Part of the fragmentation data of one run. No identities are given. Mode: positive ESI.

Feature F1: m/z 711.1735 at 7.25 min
81.027; 11.80
99.077; 10.64
108.082; 46.61
115.072; 11.02
117.087; 52.78
137.104; 49.51
157.121; 12.57
166.129; 22.24
175.133; 43.73
186.117; 11.41
195.149; 21.28
195.805; 12.77
215.148; 39.06
224.170; 11.99
233.173; 27.27
235.162; 11.60
244.168; 11.02
267.231; 17.80
273.189; 14.32
291.218; 28.25
295.264; 14.70
365.132; 21.28
366.130; 16.05
621.424; 11.22
707.578; 89.55
708.581; 67.68
709.497; 100.00
709.594; 22.44

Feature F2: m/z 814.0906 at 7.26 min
89.056; 28.42
133.085; 13.49
177.109; 9.53
187.150; 6.30
199.122; 5.94
209.132; 8.10
211.209; 8.63
255.232; 100.00
256.233; 27.52
280.261; 5.76
283.232; 12.05
283.264; 92.66
284.263; 16.91
290.168; 7.20
324.879; 5.94
399.267; 6.30
415.353; 5.76
421.262; 6.66
445.265; 6.48
485.295; 6.84
618.575; 10.08
654.617; 17.63
655.603; 7.02
750.454; 5.94
810.547; 10.26
811.068; 18.17
811.622; 46.07
812.087; 11.52

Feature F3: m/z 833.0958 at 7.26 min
117.088; 12.76
133.088; 12.50
135.073; 8.59
144.082; 13.81
177.108; 14.32
234.165; 8.07
255.229; 89.60
256.233; 11.20
273.189; 8.86
281.246; 16.66
283.263; 100.00
284.269; 13.81
290.167; 10.68
309.278; 21.62
329.237; 8.07
330.219; 8.33
344.260; 8.07
366.770; 13.54
416.344; 8.33
424.683; 8.86
769.535; 10.42
785.866; 10.94
803.061; 9.11
828.656; 11.46
829.627; 36.72
830.637; 28.12
831.122; 26.83
833.104; 96.34

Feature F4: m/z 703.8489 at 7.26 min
99.076; 23.43
101.092; 11.58
108.082; 70.51
115.070; 16.88
116.075; 11.58
117.087; 81.10
137.104; 24.18
146.109; 10.83
157.121; 35.52
159.137; 11.08
166.126; 45.09
175.131; 100.00
177.144; 10.33
195.148; 12.09
204.153; 18.90
231.160; 15.61
233.173; 94.97
267.234; 13.35
269.246; 12.34
283.263; 13.85
291.216; 40.55
295.265; 11.84
309.229; 11.84
309.278; 84.86
310.289; 16.37
365.136; 48.61
407.293; 14.11
425.305; 20.40

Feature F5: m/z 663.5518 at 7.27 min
115.071; 1.46
137.104; 1.27
177.114; 1.42
221.144; 1.35
250.097; 1.62
262.116; 1.23
266.247; 2.38
269.239; 1.58
280.260; 5.11
281.270; 1.73
284.269; 1.42
297.046; 1.58
309.274; 2.85
347.269; 1.38
426.394; 2.85
427.411; 1.73
441.433; 1.27
551.339; 2.50
607.390; 4.35
608.391; 2.04
644.606; 1.50
646.622; 4.04
647.765; 1.23
660.432; 1.58
661.413; 1.58
661.462; 1.31
661.534; 1.23
663.554; 100.00

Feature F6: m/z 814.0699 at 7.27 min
83.080; 4.91
87.039; 3.62
89.058; 4.91
124.080; 2.74
133.080; 3.54
177.112; 7.40
240.087; 2.74
253.292; 4.10
255.232; 51.90
256.237; 9.66
269.249; 4.50
272.184; 2.98
273.192; 3.06
283.265; 26.15
284.263; 8.05
295.265; 2.74
309.223; 3.06
347.284; 4.91
441.284; 3.14
514.393; 2.90
636.598; 4.58
654.604; 6.52
655.583; 4.66
810.644; 6.60
811.082; 24.47
811.606; 21.48
812.090; 9.17
814.064; 100.00

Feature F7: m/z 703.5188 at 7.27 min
87.039; 8.50
99.078; 28.20
108.082; 44.70
115.073; 20.35
116.076; 9.78
117.087; 100.00
118.091; 8.97
137.106; 34.45
157.119; 16.99
159.025; 7.37
166.126; 28.37
175.130; 85.60
176.137; 14.59
204.154; 8.81
233.171; 41.02
234.176; 7.21
255.230; 9.14
283.266; 9.78
289.183; 8.01
291.216; 15.38
309.278; 65.09
310.283; 9.61
349.259; 13.62
365.134; 17.47
366.130; 8.50
367.268; 10.42
483.355; 9.30
669.639; 7.37

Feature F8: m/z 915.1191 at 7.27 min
99.077; 13.76
117.090; 12.44
133.081; 15.41
175.130; 20.92
177.112; 9.25
186.124; 10.24
215.144; 16.30
221.141; 8.92
233.173; 17.51
262.192; 11.67
273.181; 9.58
281.250; 53.87
292.222; 11.01
360.254; 13.99
407.302; 9.36
447.298; 11.23
563.378; 16.85
621.412; 9.25
679.459; 12.88
737.500; 8.81
795.549; 13.43
853.586; 9.36
881.615; 7.60
911.633; 10.13
912.145; 21.15
912.645; 35.35
913.126; 10.35
915.125; 100.00

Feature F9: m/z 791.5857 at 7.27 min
89.055; 16.82
99.079; 9.55
108.082; 23.41
115.074; 9.55
117.089; 26.37
133.083; 24.77
137.109; 18.64
157.099; 12.50
157.121; 16.14
166.127; 16.59
175.132; 22.73
176.135; 10.91
177.115; 10.68
195.143; 9.32
203.127; 9.32
215.143; 12.95
221.144; 13.64
233.176; 9.77
235.164; 10.46
244.170; 12.73
255.229; 45.46
283.263; 100.00
284.266; 26.59
445.278; 13.64
505.338; 10.00
787.630; 11.59
789.046; 15.45
789.566; 21.36

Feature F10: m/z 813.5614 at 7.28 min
87.038; 1.97
89.050; 2.06
117.087; 2.29
127.149; 1.83
133.084; 4.96
167.061; 1.78
177.110; 6.70
221.136; 4.50
222.135; 2.57
255.231; 25.24
256.235; 7.03
265.169; 2.15
283.263; 17.70
284.270; 3.42
334.193; 2.29
341.340; 1.92
364.260; 1.83
421.247; 2.29
618.579; 1.73
636.592; 2.39
654.586; 3.14
795.552; 2.06
809.576; 2.67
809.650; 5.10
810.499; 2.15
811.085; 42.41
811.594; 33.37
813.562; 100.00

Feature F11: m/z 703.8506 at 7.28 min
81.068; 6.62
87.039; 23.90
99.077; 26.83
101.094; 28.12
108.082; 47.97
115.072; 34.18
117.088; 100.00
118.093; 8.27
137.105; 48.34
157.118; 25.93
166.128; 37.70
175.131; 98.88
176.134; 8.09
215.158; 7.54
233.175; 43.75
258.203; 8.09
269.251; 9.74
291.216; 11.95
295.272; 6.43
309.237; 7.35
309.276; 52.39
310.288; 11.40
349.254; 13.23
365.147; 18.75
408.300; 9.74
483.359; 7.35
641.571; 11.58
701.485; 6.80

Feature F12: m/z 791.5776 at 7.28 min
89.055; 6.50
108.080; 4.81
117.088; 9.99
133.085; 10.35
175.130; 9.39
176.135; 4.21
177.113; 14.07
186.119; 9.99
195.149; 7.10
233.180; 4.33
255.230; 39.36
256.238; 12.15
283.264; 100.00
284.267; 11.31
285.266; 5.29
337.239; 8.30
448.313; 5.29
467.307; 6.14
505.343; 4.21
525.374; 4.69
583.892; 4.93
612.422; 4.93
621.415; 5.54
679.453; 4.33
737.514; 4.57
787.623; 4.57
789.075; 4.93
790.075; 4.69

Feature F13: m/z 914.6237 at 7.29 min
87.041; 5.78
99.076; 7.28
101.091; 4.04
115.071; 13.06
117.087; 23.19
133.083; 7.52
137.103; 8.07
159.132; 4.59
161.116; 5.54
166.127; 6.26
175.133; 22.49
186.121; 7.92
233.175; 17.26
270.705; 6.10
281.251; 29.05
282.254; 15.60
291.219; 8.00
302.205; 4.51
309.278; 4.99
325.279; 3.96
389.274; 4.99
621.403; 5.22
737.498; 4.28
911.668; 4.20
912.138; 26.20
912.644; 38.48
912.721; 4.51
914.617; 100.00

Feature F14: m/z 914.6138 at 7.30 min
99.078; 6.73
115.071; 4.07
117.089; 17.14
166.127; 3.21
175.131; 12.29
186.121; 4.23
195.147; 5.87
215.142; 4.38
233.171; 9.70
255.234; 5.95
269.719; 3.29
281.250; 25.59
282.250; 5.87
291.225; 4.54
309.277; 10.41
333.187; 5.48
421.256; 4.77
447.294; 5.95
465.333; 4.07
848.491; 3.29
881.630; 3.37
882.109; 4.77
911.155; 3.76
911.676; 3.37
912.140; 22.61
912.650; 25.12
912.760; 4.93
914.623; 100.00

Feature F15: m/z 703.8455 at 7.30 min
99.077; 48.27
101.092; 9.75
108.082; 73.34
115.073; 43.63
117.087; 100.00
118.089; 13.68
134.085; 14.84
137.105; 35.50
157.121; 52.88
159.137; 10.68
166.126; 20.89
175.132; 85.40
224.167; 12.52
233.175; 26.90
234.178; 16.47
255.234; 12.30
277.223; 9.98
283.262; 15.31
289.203; 10.21
291.218; 30.62
292.212; 12.07
309.278; 81.88
310.283; 38.53
349.248; 13.22
365.140; 29.69
425.317; 11.83
484.357; 10.21
541.396; 10.68

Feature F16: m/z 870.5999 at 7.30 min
127.108; 4.37
128.159; 5.10
133.083; 14.22
151.063; 4.01
157.118; 6.81
177.111; 11.54
199.117; 4.01
247.836; 4.13
255.230; 6.08
281.246; 40.94
282.264; 3.77
283.274; 6.32
298.282; 4.98
309.278; 19.69
341.342; 5.83
364.785; 4.74
380.341; 4.13
431.404; 4.13
576.391; 5.83
583.398; 5.59
612.328; 4.13
689.889; 4.01
814.087; 4.01
841.527; 3.89
867.669; 6.20
868.125; 23.94
868.616; 18.84
870.598; 100.00

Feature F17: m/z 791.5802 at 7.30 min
89.056; 24.63
101.090; 10.74
108.081; 11.16
115.069; 10.11
117.088; 33.06
133.081; 21.26
146.092; 9.89
157.122; 9.47
175.133; 9.47
177.112; 46.73
186.126; 15.58
189.164; 15.78
190.117; 13.48
195.145; 9.89
255.231; 90.97
272.197; 8.42
273.192; 18.74
283.264; 100.00
284.268; 30.32
292.217; 8.42
309.280; 14.94
389.251; 8.42
441.302; 12.42
554.877; 11.16
679.472; 18.53
789.072; 13.27
789.538; 15.37
789.583; 12.21

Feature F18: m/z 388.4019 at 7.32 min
91.050; 45.39
296.332; 100.00
297.335; 14.31

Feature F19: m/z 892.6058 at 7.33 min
115.108; 3.96
117.086; 4.93
121.099; 3.96
173.149; 7.54
225.047; 3.58
239.098; 4.06
254.288; 3.77
273.189; 6.00
281.246; 45.85
282.255; 6.57
283.256; 4.25
295.215; 3.38
301.216; 3.58
309.284; 12.87
352.252; 3.48
415.242; 3.87
457.348; 5.42
621.424; 4.06
726.511; 3.38
733.944; 4.06
767.008; 5.22
813.557; 4.64
859.612; 3.96
860.121; 4.54
890.134; 29.59
890.620; 43.90
891.067; 3.87
892.607; 100.00

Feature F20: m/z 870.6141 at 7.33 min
85.096; 10.78
87.040; 11.97
111.071; 11.08
115.067; 12.58
133.083; 9.58
177.105; 11.97
237.229; 14.07
255.232; 12.87
273.216; 10.18
281.249; 100.00
282.255; 18.56
295.081; 11.37
295.229; 13.77
309.279; 38.62
345.216; 8.98
385.372; 15.27
403.250; 9.58
423.203; 10.78
446.294; 9.28
485.282; 9.58
592.719; 9.58
737.506; 14.96
813.562; 9.28
837.597; 19.76
838.089; 12.28
868.135; 24.24
868.614; 56.59
869.114; 41.31

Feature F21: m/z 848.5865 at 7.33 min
89.056; 14.31
117.087; 16.09
221.146; 5.85
233.167; 7.80
241.109; 5.20
255.230; 32.85
281.244; 18.20
282.252; 6.18
283.273; 9.59
309.280; 23.09
310.287; 10.41
311.288; 6.18
313.327; 5.69
317.885; 7.15
330.150; 7.48
342.273; 5.20
353.226; 6.99
369.312; 5.53
531.185; 5.36
541.353; 4.88
820.047; 5.36
821.055; 5.85
844.617; 6.18
845.147; 7.64
845.553; 5.53
846.104; 24.71
846.609; 28.28
848.578; 100.00

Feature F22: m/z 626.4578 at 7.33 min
87.040; 4.50
99.078; 3.95
108.084; 5.80
117.087; 11.83
166.125; 2.27
173.115; 2.01
175.134; 9.83
195.148; 2.35
227.928; 2.72
233.175; 3.12
246.921; 3.46
247.930; 2.05
267.940; 3.09
291.220; 2.98
333.953; 2.01
413.981; 4.32
456.985; 2.01
541.012; 7.93
541.998; 2.08
559.013; 2.08
623.031; 100.00
624.030; 27.54

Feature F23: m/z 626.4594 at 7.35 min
115.073; 5.46
117.088; 17.96
137.104; 6.99
157.117; 4.10
175.132; 11.85
176.135; 3.03
195.146; 3.73
208.922; 3.64
233.172; 5.36
234.178; 3.82
246.919; 3.87
247.932; 3.12
287.946; 3.08
288.936; 2.52
289.944; 3.96
290.930; 5.36
331.956; 3.12
352.966; 4.15
394.972; 2.57
456.982; 2.89
476.999; 3.36
478.992; 3.73
541.002; 6.25
559.020; 4.01
622.027; 8.53
623.032; 100.00
623.519; 3.27
624.030; 33.15

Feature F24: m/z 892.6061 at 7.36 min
133.084; 2.99
175.132; 1.27
177.110; 2.43
263.243; 1.80
272.196; 1.46
281.245; 6.43
282.250; 2.62
299.067; 1.46
307.269; 1.57
327.852; 1.38
349.181; 2.24
349.738; 1.87
356.065; 1.57
364.244; 1.35
421.256; 2.10
561.386; 1.38
788.495; 1.61
792.055; 1.31
813.553; 3.03
849.089; 1.80
860.618; 1.57
888.654; 1.57
888.703; 1.65
889.138; 1.53
889.512; 1.35
890.133; 22.18
890.633; 20.87
892.609; 100.00

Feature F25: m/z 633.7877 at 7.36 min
87.024; 17.08
99.077; 31.32
101.091; 26.68
108.082; 100.00
115.072; 61.23
117.089; 81.15
137.103; 45.19
175.131; 91.80
195.149; 27.05
196.139; 22.78
200.121; 20.29
215.147; 56.25
224.168; 19.57
233.175; 72.61
244.163; 39.14
251.187; 17.80
259.838; 19.21
273.190; 37.01
283.260; 50.54
331.226; 18.51
389.248; 34.52
447.297; 21.70
505.336; 22.78
563.374; 16.37
622.422; 16.37
630.449; 44.85
630.949; 84.72
631.458; 54.44

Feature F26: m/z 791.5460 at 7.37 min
81.063; 1.42
87.038; 1.58
89.055; 1.76
101.094; 1.50
108.080; 1.89
115.071; 1.71
117.087; 6.44
133.084; 2.42
157.123; 2.29
175.128; 2.55
233.171; 1.60
255.168; 1.45
255.231; 12.12
256.238; 1.79
273.194; 1.84
283.264; 12.19
284.262; 1.94
302.205; 2.10
389.245; 1.52
447.302; 1.45
563.396; 1.47
612.415; 1.63
621.413; 1.50
679.457; 1.58
737.503; 1.71
789.068; 16.28
789.571; 28.83
791.548; 100.00

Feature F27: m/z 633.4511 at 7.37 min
81.027; 51.42
87.039; 27.27
101.092; 28.05
108.082; 100.00
115.072; 29.10
117.088; 71.44
137.105; 30.64
166.125; 49.10
175.130; 48.83
186.125; 38.70
195.150; 27.00
195.804; 40.77
215.144; 66.50
233.175; 42.33
235.160; 15.59
244.167; 17.41
273.187; 24.67
283.262; 40.77
291.216; 20.78
389.253; 14.55
398.285; 29.86
447.290; 22.60
505.330; 34.03
563.372; 14.28
621.422; 35.06
630.453; 94.29
630.949; 78.96
631.450; 31.96

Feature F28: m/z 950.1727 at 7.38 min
99.076; 30.30
101.091; 31.18
117.086; 67.58
175.132; 48.34
186.125; 29.25
215.147; 47.80
233.175; 24.17
244.165; 71.09
273.186; 100.00
302.208; 60.25
302.711; 33.98
331.226; 64.26
389.257; 33.45
418.292; 23.12
447.295; 39.40
505.338; 42.90
534.376; 25.05
563.380; 41.50
621.422; 37.65
679.459; 55.32
737.504; 63.38
795.539; 36.25
796.551; 22.94
853.593; 22.77
911.626; 28.71
946.139; 52.54
946.641; 29.59
950.166; 21.72

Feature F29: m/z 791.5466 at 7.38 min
89.055; 1.13
99.076; 2.24
108.083; 1.80
117.087; 2.24
157.110; 1.18
159.137; 1.51
166.123; 1.33
175.128; 1.80
186.122; 1.13
197.117; 1.00
233.177; 1.02
255.233; 10.41
256.234; 1.62
283.266; 5.59
284.267; 1.73
293.190; 1.04
317.897; 1.15
377.214; 1.09
409.268; 1.40
485.340; 1.22
505.352; 1.13
737.497; 1.33
787.596; 1.89
788.534; 1.29
789.073; 17.59
789.135; 1.82
789.573; 20.10
791.549; 100.00

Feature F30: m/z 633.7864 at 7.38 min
87.039; 28.88
99.076; 43.31
108.082; 80.91
115.073; 16.56
117.088; 100.00
137.105; 42.26
166.128; 31.20
175.131; 50.73
186.122; 15.71
195.149; 22.08
195.802; 23.14
215.144; 31.42
233.172; 49.05
234.833; 37.16
235.161; 28.44
244.165; 22.72
264.180; 17.63
273.190; 20.80
279.194; 23.57
283.265; 22.51
331.219; 16.77
389.250; 19.53
445.280; 15.92
447.300; 31.84
563.374; 18.90
630.452; 50.73
630.956; 65.82
631.454; 41.60

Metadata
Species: Homo sapiens
MS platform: maXis
Clinical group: healthy
Material: skin
Project: DrugMetabolism
Keywords: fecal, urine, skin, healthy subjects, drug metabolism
